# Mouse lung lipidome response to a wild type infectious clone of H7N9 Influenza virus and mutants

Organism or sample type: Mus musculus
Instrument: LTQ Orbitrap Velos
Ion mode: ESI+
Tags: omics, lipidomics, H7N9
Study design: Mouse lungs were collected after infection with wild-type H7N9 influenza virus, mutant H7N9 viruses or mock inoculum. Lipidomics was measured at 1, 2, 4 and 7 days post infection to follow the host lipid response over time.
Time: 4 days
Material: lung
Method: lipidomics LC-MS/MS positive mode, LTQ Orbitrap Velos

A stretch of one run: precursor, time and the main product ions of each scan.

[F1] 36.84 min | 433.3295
85.0989:22 99.0937:13 127.0445:41 141.0915:48 148.9455:22 275.0922:100 289.0827:91 293.1188:16 307.1778:14 320.8636:5 322.9622:5

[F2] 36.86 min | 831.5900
116.9677:4 184.0722:57 195.0359:5 203.1434:6 219.1730:100 220.1763:71 221.1792:11 283.0158:7 303.9894:4

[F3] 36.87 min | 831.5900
184.0479:7 203.1291:11 204.1231:5 219.0860:100 220.0832:81 221.0896:14 283.0090:8 571.5233:5 645.4779:5 646.6698:32 770.6770:4 771.6310:10 772.8885:6 786.5303:5 787.5507:4 799.5325:7 812.6855:5 813.6396:14

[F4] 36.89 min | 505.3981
123.0602:5 175.1832:8 194.9708:6 221.2364:10 223.1351:7 227.1542:5 279.1379:5 281.0300:14 283.0960:9 342.9428:12 415.1814:6 417.2745:13 442.3348:13 445.3814:15 447.4224:23 460.2910:43 469.7462:6 486.4574:8 487.4159:100 488.3461:45 489.1861:12 496.9427:10

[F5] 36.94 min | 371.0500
128.9662:9 146.9951:6 194.9715:22 241.0968:10 259.1214:25 286.9129:4 294.9662:12 310.9801:10 328.9042:100 352.9692:28 355.0219:75

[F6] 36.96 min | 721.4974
183.9695:100 185.0230:17 357.2203:9 466.3849:8 549.5175:13 552.4923:13 565.5543:8 578.6377:14 589.4596:9 595.7301:27 622.3586:16 623.4757:23 640.4248:11 645.5809:19 658.4884:11 663.4503:10 667.4210:12 676.3030:7 685.5358:29 690.5776:17 703.5403:82 704.4208:12

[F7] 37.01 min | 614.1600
281.0670:21 282.0194:9 283.0948:23 296.9932:17 298.1974:8 299.0717:24 301.0618:7 355.0518:9 356.2318:10 357.1044:36 358.1259:11 359.0931:14 373.1611:8 375.1663:6 533.4614:8 550.7689:9 551.6095:9 569.5513:15 579.4459:13 595.5615:13 596.5739:32 597.3355:100

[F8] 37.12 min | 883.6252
283.0351:16 283.9486:7 367.2922:5 601.5924:6 621.5876:19 622.6248:24 623.5986:100 698.6479:6

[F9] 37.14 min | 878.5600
287.0353:38 499.4488:12 560.9229:13 591.4636:13 606.6019:12 608.4167:12 611.5713:17 633.7427:13 634.5790:17 679.5635:22 693.5637:68 725.5656:19 738.0601:22 791.4851:97 797.6641:21 815.5902:18 818.5853:45 819.6425:20 842.7831:15 846.9012:18 860.6527:100 861.6464:39

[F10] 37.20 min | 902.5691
286.9684:100 455.3365:11 456.3890:8 469.4472:16 470.4286:17 639.6177:6 642.6516:5 647.3655:9 717.7200:9 815.6503:9 839.6538:4 842.6702:10 884.7609:17 885.5393:8

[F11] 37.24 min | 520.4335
123.0804:6 125.0561:5 157.0869:5 189.0605:6 282.1276:7 381.3324:10 390.1883:9 397.3678:5 430.1281:7 439.1471:11 447.1700:13 457.2674:23 460.3597:9 461.4763:6 462.3187:7 475.3144:100 484.3503:8 485.4159:7 501.7893:22 502.4118:59 503.3102:64 504.1271:19

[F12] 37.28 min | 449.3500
99.1343:16 141.1064:82 142.1110:62 143.1690:16 149.0715:7 150.1156:5 167.0824:8 289.2016:19 290.2199:52 291.2421:54 307.1913:23 308.2314:90 309.2148:100 313.3126:35 389.1693:7 391.3907:4 393.2224:5 404.2915:8 431.3857:27 432.4780:8 433.2187:12

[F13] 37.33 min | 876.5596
184.1445:18 349.3432:17 577.6312:34 603.5559:14 631.6292:15 632.6936:30 677.6753:19 691.5835:91 761.7366:23 765.6019:84 783.1017:18 789.5850:80 802.7109:15 817.6852:19 818.7303:15 831.7290:15 840.6609:22 844.7208:18 846.0604:16 857.9542:22 858.7188:100 859.6855:53

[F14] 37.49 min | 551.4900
121.1192:14 123.0373:15 124.1379:11 135.0498:17 137.0253:13 138.1133:9 149.1518:11 219.1707:26 220.1811:35 221.1778:17 237.1862:85 238.1880:100 239.1721:83 240.2200:67 241.2017:23 293.2606:14 294.2369:17 313.1485:11 314.3144:14 476.5428:14 477.4545:13 533.4623:18

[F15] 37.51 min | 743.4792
194.9158:90 549.5143:76 571.4805:100 589.5302:8

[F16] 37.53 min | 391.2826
113.0520:32 148.9833:100 167.0082:21 261.0472:18 279.1239:99 373.3284:6

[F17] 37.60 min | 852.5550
314.1599:8 540.3086:7 599.6469:10 645.3658:8 653.7235:9 664.6334:7 666.7121:11 667.5884:100 668.2137:10 711.7596:8 722.6992:7 753.6915:7 765.5431:46 767.5807:51 789.6372:8 792.6979:17 793.7009:13 794.6332:48 795.6982:7 807.8700:8 834.7053:86 835.5796:16

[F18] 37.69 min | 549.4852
121.0662:4 123.1301:6 125.1115:2 135.0065:9 137.0485:5 139.0474:2 149.0862:6 151.0072:3 163.1256:3 219.1763:16 221.2268:4 237.1802:60 239.1732:37 293.1948:9 313.2266:11 475.4673:7 531.6012:4 549.4892:100

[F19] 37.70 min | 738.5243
163.1277:22 364.3791:42 375.4263:97 401.3156:18 456.4896:37 475.3743:27 553.4401:43 566.6699:41 597.5776:87 601.9475:30 602.6588:75 640.5339:21 641.2523:17 657.6689:76 662.3882:24 664.4270:21 675.6821:68 693.5480:52 703.3368:23 720.3783:100 721.1316:40 721.7458:52

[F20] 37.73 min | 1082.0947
573.1251:22 601.1194:56 1064.3467:17 1065.1187:100

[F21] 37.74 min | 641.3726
194.9979:100 195.7755:5 296.9768:6 341.3957:4 355.2556:5 578.6365:7 595.8818:4 622.7951:6 623.6841:11

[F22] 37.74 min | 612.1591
149.0442:9 221.0829:12 223.0626:44 225.0417:14 239.0936:4 281.0498:44 285.0082:17 286.0089:4 287.0059:7 297.0805:7 299.0604:60 301.0588:4 355.0683:100 356.0687:15 357.0660:38 402.9806:6 417.0347:5

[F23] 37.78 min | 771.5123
95.0849:9 133.8388:6 148.9971:7 184.0725:100 189.1626:9 195.0016:50 199.1457:7 208.9263:7 228.2832:7 269.2254:28 287.2363:34 313.2726:89 343.2619:24 411.7435:8 481.5491:6 499.9615:6 553.3585:9 576.5006:13 588.4701:12 599.5037:13 669.8372:6 698.7193:6

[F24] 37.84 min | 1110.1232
389.3033:16 498.5490:22 512.2266:16 533.2651:24 629.8021:22 643.3787:25 674.5417:15 731.6044:23 757.4331:18 772.7748:33 850.6136:27 904.7052:24 905.4755:43 928.6073:15 970.7004:53 976.1982:22 1009.3105:17 1015.9576:27 1025.4686:41 1034.8865:28 1050.6541:26 1092.6226:100

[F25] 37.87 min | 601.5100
203.1840:4 265.2444:5 269.2144:4 270.2213:6 313.3217:58 314.2946:100 315.2818:62

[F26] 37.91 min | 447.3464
99.0773:21 141.0720:94 148.9586:7 289.0442:100 307.1442:90

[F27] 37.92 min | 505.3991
125.0918:11 222.0230:10 224.1844:8 282.1893:8 283.1133:14 287.1265:12 351.2965:18 401.3807:7 417.3075:10 421.1583:13 429.3516:14 445.2862:13 447.7644:7 451.1281:15 455.3337:11 459.2855:7 460.3701:64 469.3810:7 485.2059:8 487.4033:100 488.2437:36 489.1585:10

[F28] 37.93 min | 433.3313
85.0905:18 99.1240:10 127.0642:33 141.0625:47 148.9765:42 275.0708:100 289.0528:87 293.1237:15 307.1508:14 320.9698:12 322.9138:6

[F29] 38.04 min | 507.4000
135.0578:5 141.0604:6 155.1352:21 156.1447:7 224.9344:9 253.0027:12 304.2181:6 307.3304:6 308.1846:7 349.2629:6 419.2991:11 431.4092:6 444.3627:15 447.4459:22 448.4014:46 449.3191:7 461.4610:20 462.3123:98 471.4739:16 479.4881:5 489.4678:100 490.4162:8

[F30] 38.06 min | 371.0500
128.9673:10 147.0237:10 194.9873:23 241.0857:13 259.1311:36 283.1208:5 294.9551:13 310.9751:9 325.2517:6 326.2293:4 328.9810:100 353.1165:26 354.1015:4 355.0616:94

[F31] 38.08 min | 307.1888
71.0981:9 85.1049:22 99.0891:10 141.0673:29 148.9317:100 166.9757:44 289.0915:28

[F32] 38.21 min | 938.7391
340.0480:13 534.1169:10 555.6193:9 577.3616:13 601.5209:10 656.2197:10 663.3733:10 696.5167:9 753.6943:17 758.5387:12 762.3413:12 792.5972:28 793.5747:100 816.8660:11 818.4786:17 849.6000:11 851.5630:11 853.5547:15 865.4030:9 880.6885:22 906.1465:14 920.6820:71

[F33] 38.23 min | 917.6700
469.3702:52 470.3692:100 471.3410:50

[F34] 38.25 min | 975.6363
399.2063:13 453.3530:21 529.4846:20 545.4879:13 590.3016:31 634.3511:37 640.4486:17 645.1796:30 671.5874:20 706.3616:21 711.6201:19 735.4590:22 801.4739:15 816.8772:21 835.7875:19 839.6205:18 863.6918:20 901.8066:29 915.7267:46 939.4236:23 957.5435:100 958.8204:15

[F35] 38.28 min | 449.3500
85.0574:33 86.1234:18 99.0778:34 141.0879:87 142.0796:82 143.1187:16 150.0359:4 289.1049:39 290.1417:100 291.1357:93 307.1488:12 308.1497:48 309.1672:57 313.2862:8 431.4821:7 433.0431:5

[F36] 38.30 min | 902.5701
286.9274:77 455.2867:81 456.4391:64 469.4160:80 470.4221:100 575.5984:12 599.5494:25 604.3440:15 623.6912:35 639.5144:16 642.6007:23 650.6788:14 717.7383:49 791.6047:36 815.6082:43 816.7157:40 817.6597:33 842.5095:23 844.6390:17 870.6610:16 884.7395:42 885.7576:22

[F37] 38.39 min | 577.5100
135.1237:13 137.0642:11 149.1302:19 161.1697:13 162.1667:13 163.1510:14 175.0756:16 239.1855:52 240.2339:48 241.1771:17 245.2438:16 246.2195:16 263.2834:62 264.2204:75 265.2241:40 266.2727:12 319.2545:45 320.2462:100 321.3200:47 502.5491:15 503.5450:35 559.5614:12

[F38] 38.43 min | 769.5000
194.9310:40 575.5593:38 597.5281:100 598.2325:4 615.5402:6

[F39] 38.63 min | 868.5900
575.5591:60 623.5956:25 624.5468:100 683.6202:55 781.4202:4 808.4672:9 823.7292:9 850.7584:16

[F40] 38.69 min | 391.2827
113.1023:31 149.0048:100 167.0565:24 261.1252:20 279.1764:92 373.3669:7

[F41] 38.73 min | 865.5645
521.2969:7 549.5721:13 565.4377:12 577.7065:33 584.7007:9 609.4805:7 621.6173:7 680.6172:100 711.6346:6 735.4482:7 805.6066:27 806.8820:13 807.6460:9 809.5657:8 813.2253:11 819.8800:7 829.6696:21 833.7920:9 847.6724:27 848.5038:30 849.2949:7 856.7362:9

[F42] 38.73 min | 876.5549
184.0727:28 198.9732:34 575.4948:11 791.4768:100

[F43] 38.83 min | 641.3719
194.9481:100 281.0172:8 282.0364:9 297.0196:7 298.0157:6 298.9834:6 355.0561:8 356.0692:6 372.0667:7 596.0705:15 623.4764:13

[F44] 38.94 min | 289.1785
79.0752:16 95.1288:12 107.1212:21 135.0747:19 149.1688:26 169.1095:14 173.2137:26 186.9846:18 189.2104:13 201.0791:19 207.1625:19 210.2098:22 213.2299:14 214.0384:15 225.1438:30 229.1667:100 229.9619:25 231.1791:39 233.1743:24 244.2625:80 256.7294:46 272.2971:85

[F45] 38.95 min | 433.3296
85.0943:23 99.0664:14 127.1013:53 141.0773:51 149.0012:34 275.1563:91 289.1421:100 293.1956:22 307.2048:20 320.9551:21 322.9102:19 415.2430:12

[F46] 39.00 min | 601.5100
163.1504:5 175.0563:6 201.1662:5 203.0825:6 239.1081:6 263.1834:14 265.1757:12 269.1653:5 271.2438:9 289.2756:8 299.2220:5 313.2534:54 314.2295:100 315.2692:55 317.1245:5 319.1950:14 345.2343:27 509.5124:5 527.5437:11 545.5927:5 583.5048:16 584.4684:6

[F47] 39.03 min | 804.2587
184.0052:7 223.0804:6 266.9376:8 280.9937:45 297.0096:12 341.0090:13 355.0451:40 371.0577:50 386.2791:8 418.2891:7 419.2615:8 429.0521:59 445.0944:47 503.0998:100 519.1353:25 523.2504:14 524.1717:7 619.5739:30 739.8906:7 741.1437:65 785.7113:22 786.5508:11

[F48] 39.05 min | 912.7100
286.9901:14 304.0519:17 315.2521:16 619.5377:16 649.4430:31 651.7402:15 652.6790:41 653.7559:14 664.7180:20 727.7024:100 791.9358:18 792.6488:55 793.4904:30 825.7894:29 838.6127:17 852.5809:24 853.6012:32 854.5068:27 867.6088:40 876.5764:23 880.6943:22 894.7595:96

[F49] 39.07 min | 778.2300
183.9806:19 280.9608:14 282.9467:7 356.1194:6 357.1066:8 371.0858:12 372.1031:7 373.0470:12 429.0301:12 430.0720:8 431.1041:14 445.1266:6 446.0953:8 447.0945:12 503.0824:15 504.1127:12 505.1005:37 521.2020:10 606.4858:26 742.3450:16 743.1854:100 760.6221:16

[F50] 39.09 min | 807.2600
183.9982:100 281.1081:24 358.1537:25 372.0913:23 373.1573:26 374.1234:26 430.1086:25 431.1683:27 445.1583:27 448.1902:35 503.2214:25 504.1210:40 505.2130:36 506.1508:47 622.7181:29 665.6677:57 666.5710:31 743.5043:28 744.3284:62 751.4985:33 788.6676:35 789.6694:25

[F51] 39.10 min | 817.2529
184.0991:24 575.7719:4 599.6503:14 600.6454:73 601.6000:84 619.5873:7 632.7281:21 633.6526:100 645.6488:21 646.6014:10 701.5029:5 759.7759:6 799.7471:17 800.6932:31 801.6665:5

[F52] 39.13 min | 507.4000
155.0379:22 156.0745:6 253.1125:5 290.2767:6 303.1789:6 304.2252:4 407.2476:6 444.3313:7 447.4001:8 448.4333:16 451.3894:6 461.3950:10 462.3910:100 471.5564:7 488.4547:4 489.4140:47 490.3865:7

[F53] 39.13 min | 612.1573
149.0443:21 167.0554:6 221.0838:33 222.0833:8 223.0747:16 225.0428:7 239.0939:11 281.0500:22 283.0471:11 285.0087:32 286.0088:10 287.0056:20 299.0598:31 300.0617:5 301.0570:17 355.0684:84 356.0693:37 357.0664:100 401.9839:6 402.9798:14 417.0336:9 420.9911:7

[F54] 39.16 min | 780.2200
184.0193:32 283.0927:10 357.0818:9 372.1140:8 373.1136:16 431.1653:14 433.1061:11 447.2594:8 504.4495:8 505.2301:19 506.2002:14 507.1664:18 607.6849:14 608.6616:10 621.5441:9 622.5455:10 639.6683:10 650.4951:9 721.3892:18 745.0538:100 761.7260:14 762.6094:18

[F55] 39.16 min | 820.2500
120.9656:12 124.0361:5 176.9912:4 184.0723:71 195.0018:100 222.0125:65 313.2726:5 621.4816:9 625.5160:7 626.5225:4 647.4963:8 648.5007:5

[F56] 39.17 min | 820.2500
183.9945:6 194.9621:13 221.9406:19 575.5621:12 576.5615:7 602.5983:8 621.5615:13 625.6063:13 626.5961:4 635.7112:5 647.6501:100 648.5750:45 719.5186:14 802.7054:6

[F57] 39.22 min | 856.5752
133.8581:6 176.7836:5 184.0724:100 199.9349:6 207.9972:17 305.9774:10 415.3409:5 433.3409:7 465.2403:5 481.0972:5 485.1993:9 501.9707:6 538.3137:6 671.4843:7 769.4698:58

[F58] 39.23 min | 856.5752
258.0295:6 599.5322:10 671.5688:100 755.7061:5 769.5890:19 838.7107:8

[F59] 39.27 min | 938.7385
581.7676:21 673.5684:75 704.0968:21 721.6337:26 753.7909:21 754.6703:27 791.5625:42 792.5581:57 793.5986:100 807.7274:20 808.6226:18 823.3778:22 831.7047:21 834.8090:28 851.5741:46 875.6550:41 876.5114:17 877.7338:76 894.7821:23 920.7778:85 922.1851:52 923.4257:42

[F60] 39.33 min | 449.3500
85.0948:24 86.0924:7 99.0753:22 100.1387:13 141.0583:73 142.0889:58 143.1499:12 148.9624:4 289.1895:28 290.1662:100 291.1348:99 308.1629:13 309.1597:23 431.4074:5
